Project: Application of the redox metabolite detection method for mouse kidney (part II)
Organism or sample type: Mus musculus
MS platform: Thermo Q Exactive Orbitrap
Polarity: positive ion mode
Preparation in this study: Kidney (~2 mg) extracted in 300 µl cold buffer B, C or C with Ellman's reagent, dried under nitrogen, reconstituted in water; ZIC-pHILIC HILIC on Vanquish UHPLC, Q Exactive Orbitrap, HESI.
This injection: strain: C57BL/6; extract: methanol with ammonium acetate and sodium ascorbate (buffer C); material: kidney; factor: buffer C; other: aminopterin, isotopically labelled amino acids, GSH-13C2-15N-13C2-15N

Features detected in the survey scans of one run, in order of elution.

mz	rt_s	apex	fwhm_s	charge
144.138	396	7.7e4	68	-
325.160	396	7.1e4	9	-
191.103	398	1.0e6	21	-
186.076	398	9.0e5	36	1
267.155	398	8.5e5	28	-
224.992	398	6.8e5	16	-
290.099	398	5.1e5	13	-
286.996	398	4.9e5	15	-
159.076	398	2.9e5	21	-
322.187	398	2.0e5	27	-
312.992	398	2.0e5	15	-
336.068	398	2.0e5	12	-
377.132	398	2.0e5	12	-
406.182	398	1.9e5	47	-
445.009	398	1.9e5	18	-
466.203	398	1.7e5	19	-
759.572	398	1.3e5	28	-
363.072	398	1.3e5	13	-
240.142	398	1.1e5	88	-
228.134	398	1.1e5	27	-
306.095	398	1.0e5	13	-
839.165	398	9.5e4	9	-
341.090	398	9.3e4	13	-
425.016	398	8.5e4	12	-
192.032	398	7.4e4	16	-
175.108	398	7.2e4	15	-
289.175	399	2.4e5	19	-
261.054	399	2.4e5	43	-
380.076	399	1.7e5	25	-
269.113	399	1.3e5	37	-
310.059	399	1.1e5	18	-
342.131	399	1.0e5	68	-
160.060	399	9.6e4	24	-
432.106	399	9.1e4	10	-
245.186	399	8.9e4	19	-
423.027	401	2.9e5	16	-
279.064	401	1.7e5	24	-
301.046	401	1.1e5	18	-
195.061	401	1.0e5	28	-
386.148	401	8.7e4	12	-
